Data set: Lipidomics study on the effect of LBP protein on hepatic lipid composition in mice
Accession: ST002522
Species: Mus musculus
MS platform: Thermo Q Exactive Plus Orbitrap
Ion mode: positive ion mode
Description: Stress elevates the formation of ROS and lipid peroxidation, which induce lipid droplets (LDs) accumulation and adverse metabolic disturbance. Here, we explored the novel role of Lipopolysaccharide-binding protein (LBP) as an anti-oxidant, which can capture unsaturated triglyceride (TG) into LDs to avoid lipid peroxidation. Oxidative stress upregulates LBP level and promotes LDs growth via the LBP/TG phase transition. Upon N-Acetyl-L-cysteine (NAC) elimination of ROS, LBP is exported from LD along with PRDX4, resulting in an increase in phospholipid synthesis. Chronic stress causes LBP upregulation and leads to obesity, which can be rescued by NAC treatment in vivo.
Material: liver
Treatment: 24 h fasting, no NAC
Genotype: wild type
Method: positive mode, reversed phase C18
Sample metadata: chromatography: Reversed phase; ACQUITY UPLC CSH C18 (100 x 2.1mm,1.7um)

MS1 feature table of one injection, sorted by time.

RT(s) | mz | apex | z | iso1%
776 | 960.764 | 1.8e6 | 1 | 58
776 | 1052.789 | 1.5e6 | - | -
776 | 650.641 | 1.4e6 | - | -
776 | 876.727 | 1.4e6 | - | -
776 | 575.502 | 1.1e6 | 1 | 42
776 | 879.817 | 1.0e6 | - | -
776 | 836.644 | 1.0e6 | - | -
777 | 645.543 | 5.7e6 | - | -
777 | 313.273 | 3.3e6 | - | -
777 | 884.734 | 2.1e6 | 1 | 76
777 | 622.612 | 2.0e6 | - | -
777 | 1242.079 | 1.4e6 | - | -
779 | 1434.216 | 2.5e6 | 1 | 110
779 | 716.618 | 2.0e6 | - | -
779 | 847.721 | 1.8e6 | - | -
779 | 808.645 | 1.2e6 | - | -
780 | 204.172 | 1.2e7 | - | -
780 | 853.654 | 5.0e6 | 1 | 63
780 | 816.773 | 4.6e6 | - | -
780 | 1642.384 | 1.9e6 | 2 | 100
780 | 1246.027 | 1.8e6 | - | -
781 | 203.927 | 1.5e7 | 2 | 12
781 | 204.178 | 7.2e6 | - | -
781 | 690.601 | 3.2e6 | 1 | 63
781 | 787.620 | 2.8e6 | - | -
781 | 816.120 | 2.5e6 | - | -
781 | 815.263 | 1.8e6 | - | -
781 | 577.423 | 1.7e6 | - | -
781 | 810.641 | 1.3e6 | - | -
781 | 1245.027 | 1.1e6 | - | -
782 | 894.693 | 8.0e6 | 1 | 69
782 | 765.523 | 3.7e6 | 1 | 54
782 | 645.486 | 2.3e6 | 1 | 51
782 | 535.377 | 2.1e6 | - | -
782 | 1460.230 | 2.1e6 | 1 | 95
782 | 467.314 | 2.0e6 | - | -
782 | 509.361 | 1.7e6 | - | -
782 | 523.378 | 1.5e6 | - | -
782 | 591.440 | 1.4e6 | - | -
782 | 441.299 | 1.4e6 | - | -
782 | 399.252 | 1.4e6 | - | -
782 | 1652.875 | 1.3e6 | 2 | 165
782 | 603.439 | 1.0e6 | - | -
784 | 749.547 | 1.3e7 | 1 | 45
784 | 772.623 | 1.2e7 | 1 | 58
784 | 339.289 | 5.6e6 | 1 | 22
784 | 605.549 | 3.8e6 | 1 | 41
784 | 341.304 | 3.6e6 | 1 | 21
784 | 631.564 | 3.3e6 | - | -
784 | 367.320 | 3.0e6 | 1 | 29
784 | 661.516 | 2.6e6 | 1 | 46
784 | 301.227 | 2.4e6 | - | -
784 | 771.604 | 2.3e6 | - | -
784 | 1486.249 | 1.3e6 | 1 | 116
784 | 623.561 | 1.2e6 | - | -
785 | 694.597 | 1.5e7 | 1 | 47
785 | 645.542 | 9.9e6 | 1 | 47
785 | 671.559 | 6.9e6 | 1 | 36
785 | 1245.531 | 1.7e6 | 1 | 65
785 | 687.532 | 1.7e6 | - | -
787 | 699.552 | 1.5e6 | 1 | 42
787 | 905.667 | 1.3e6 | - | -
787 | 1034.758 | 9.9e5 | 1 | 56
789 | 720.613 | 1.1e7 | 1 | 51
789 | 902.743 | 4.4e6 | 1 | 58
789 | 748.644 | 3.4e6 | 1 | 49
789 | 725.569 | 1.6e6 | 1 | 49
789 | 907.698 | 1.3e6 | - | -
790 | 956.789 | 6.3e6 | 1 | 65
790 | 933.713 | 6.3e6 | 1 | 62
790 | 949.687 | 2.1e6 | - | -
790 | 955.771 | 1.5e6 | - | -
790 | 580.602 | 1.5e6 | - | -
790 | 610.614 | 1.1e6 | - | -
790 | 986.836 | 1.0e6 | 1 | 61
791 | 928.758 | 1.6e7 | 1 | 69
791 | 886.748 | 2.7e6 | 1 | 58
791 | 1012.853 | 1.9e6 | 1 | 63
791 | 697.573 | 1.6e6 | 1 | 46
792 | 692.618 | 1.5e7 | 1 | 47
792 | 812.697 | 4.9e6 | - | -
792 | 926.744 | 1.9e6 | 1 | 55
792 | 942.773 | 1.2e6 | - | -
792 | 943.775 | 1.2e6 | - | -
794 | 870.693 | 1.0e7 | 1 | 61
794 | 692.666 | 8.7e6 | - | -
794 | 721.717 | 7.7e6 | 1 | 46
794 | 693.689 | 7.6e6 | 1 | 53
794 | 686.585 | 6.1e6 | 1 | 52
794 | 706.681 | 3.6e6 | 1 | 51
794 | 301.224 | 2.1e6 | - | -
794 | 978.773 | 1.8e6 | 1 | 57
794 | 932.786 | 1.5e6 | 1 | 58
794 | 1334.202 | 1.1e6 | - | -
794 | 732.613 | 9.9e5 | - | -
795 | 612.607 | 1.0e7 | 1 | 50
795 | 773.653 | 5.4e6 | 1 | 52
795 | 301.228 | 2.7e6 | - | -
795 | 600.607 | 1.5e6 | - | -
795 | 1008.763 | 1.2e6 | 1 | 70
